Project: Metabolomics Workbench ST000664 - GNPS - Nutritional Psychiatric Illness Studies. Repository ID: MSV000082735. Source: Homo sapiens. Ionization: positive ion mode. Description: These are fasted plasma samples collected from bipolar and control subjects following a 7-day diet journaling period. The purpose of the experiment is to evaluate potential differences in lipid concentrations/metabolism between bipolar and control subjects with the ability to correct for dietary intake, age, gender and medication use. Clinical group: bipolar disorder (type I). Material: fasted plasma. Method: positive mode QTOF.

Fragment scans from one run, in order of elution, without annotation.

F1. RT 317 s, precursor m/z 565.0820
565.081 = 16.7 / 371.056 = 100.0 / 329.008 = 16.5 / 310.997 = 7.2 / 195.037 = 23.3 / 116.970 = 4.6

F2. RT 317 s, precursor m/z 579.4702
579.471 = 100.0 / 562.519 = 6.3 / 562.484 = 9.5 / 521.418 = 9.1 / 503.407 = 13.5 / 445.383 = 16.9 / 445.367 = 5.6 / 429.363 = 23.5 / 219.145 = 5.9 / 59.064 = 21.5

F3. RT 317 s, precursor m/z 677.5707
659.539 = 4.1 / 186.077 = 13.8 / 185.076 = 35.6 / 184.073 = 100.0

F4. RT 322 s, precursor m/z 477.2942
477.297 = 69.7 / 417.157 = 10.8 / 335.176 = 5.1 / 310.311 = 100.0 / 195.034 = 5.3 / 59.063 = 16.8

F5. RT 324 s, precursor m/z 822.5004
822.506 = 100.0 / 804.550 = 7.2 / 724.550 = 13.5 / 724.522 = 2.6 / 723.542 = 2.6 / 701.592 = 0.9 / 701.567 = 3.5 / 664.471 = 1.7 / 604.334 = 3.2 / 184.073 = 8.9

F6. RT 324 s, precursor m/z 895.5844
895.587 = 17.7 / 701.557 = 100.0 / 184.073 = 20.6

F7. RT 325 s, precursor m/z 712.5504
701.557 = 100.0 / 700.477 = 5.3 / 664.466 = 35.6 / 541.482 = 4.2 / 540.472 = 35.0 / 500.475 = 5.3 / 184.074 = 40.3

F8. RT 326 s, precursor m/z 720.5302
720.531 = 100.0 / 691.007 = 2.9 / 690.988 = 5.4 / 680.433 = 4.1 / 621.345 = 18.8 / 518.496 = 8.7 / 500.482 = 10.2 / 461.790 = 2.5 / 346.017 = 2.7 / 184.072 = 7.6

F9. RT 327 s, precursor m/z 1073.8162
1073.816 = 69.6 / 1013.660 = 4.8 / 723.536 = 100.0 / 664.458 = 15.7 / 540.469 = 6.3

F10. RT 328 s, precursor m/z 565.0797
565.081 = 12.5 / 371.053 = 100.0 / 329.008 = 14.1 / 310.998 = 5.9 / 195.037 = 26.7

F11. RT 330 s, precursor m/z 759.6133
701.556 = 100.0 / 185.078 = 5.1 / 184.073 = 61.0

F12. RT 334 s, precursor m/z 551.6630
551.660 = 100.0 / 516.454 = 3.0 / 469.358 = 47.2 / 469.325 = 13.5 / 59.062 = 16.1

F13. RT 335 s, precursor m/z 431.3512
237.083 = 100.0 / 221.117 = 10.0 / 195.036 = 75.4 / 167.096 = 18.1 / 167.071 = 37.6 / 166.094 = 24.7 / 165.091 = 23.0 / 163.111 = 9.4 / 151.076 = 9.3 / 116.967 = 21.9

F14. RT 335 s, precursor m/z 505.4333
505.440 = 40.1 / 447.398 = 8.2 / 59.062 = 100.0

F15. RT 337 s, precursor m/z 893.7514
893.753 = 9.6 / 876.556 = 35.1 / 833.480 = 6.9 / 778.565 = 5.4 / 711.539 = 18.0 / 616.530 = 87.8 / 615.526 = 42.0 / 614.522 = 60.6 / 613.497 = 7.1 / 429.371 = 100.0

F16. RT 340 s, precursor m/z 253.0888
253.092 = 8.5 / 195.037 = 100.0 / 134.979 = 5.6 / 116.968 = 60.2 / 59.063 = 42.3

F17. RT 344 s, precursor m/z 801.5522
801.548 = 60.8 / 784.524 = 29.4 / 728.459 = 5.1 / 219.174 = 100.0 / 203.143 = 4.4

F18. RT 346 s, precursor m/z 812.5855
812.597 = 38.4 / 754.535 = 100.0 / 627.533 = 4.5 / 184.074 = 14.9

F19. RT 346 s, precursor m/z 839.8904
781.552 = 100.0 / 780.564 = 10.7 / 754.529 = 8.4 / 579.537 = 48.6 / 184.076 = 12.3

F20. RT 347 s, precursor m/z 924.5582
924.564 = 20.3 / 730.535 = 100.0 / 184.073 = 10.5

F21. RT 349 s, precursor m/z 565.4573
565.455 = 67.7 / 505.438 = 4.5 / 489.395 = 53.8 / 429.373 = 15.7 / 371.055 = 100.0 / 329.009 = 12.5 / 310.995 = 6.1 / 195.037 = 25.3 / 116.968 = 4.4 / 59.063 = 18.6

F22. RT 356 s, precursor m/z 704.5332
686.567 = 7.2 / 185.077 = 33.0 / 184.074 = 100.0 / 125.000 = 4.8

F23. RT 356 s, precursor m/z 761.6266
761.627 = 14.0 / 703.574 = 100.0 / 184.074 = 27.9

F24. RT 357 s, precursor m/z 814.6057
814.606 = 18.2 / 756.554 = 100.0 / 184.074 = 13.1

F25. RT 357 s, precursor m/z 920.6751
920.672 = 5.6 / 726.558 = 100.0 / 725.552 = 12.5 / 667.483 = 15.3 / 666.495 = 4.1

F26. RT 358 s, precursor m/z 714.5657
703.575 = 100.0 / 666.483 = 32.0 / 573.484 = 39.6 / 542.489 = 25.1 / 184.073 = 32.4

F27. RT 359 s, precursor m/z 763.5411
705.580 = 100.0 / 704.575 = 14.8 / 185.076 = 6.3 / 184.074 = 22.3

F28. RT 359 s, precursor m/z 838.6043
838.604 = 15.6 / 780.553 = 100.0 / 184.074 = 11.3

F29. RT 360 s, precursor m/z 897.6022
897.601 = 20.4 / 703.574 = 100.0 / 184.074 = 20.4

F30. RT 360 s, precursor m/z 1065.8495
1065.845 = 32.9 / 725.557 = 63.0 / 704.576 = 4.1 / 703.574 = 100.0 / 666.480 = 13.3 / 542.487 = 6.5 / 184.073 = 15.3
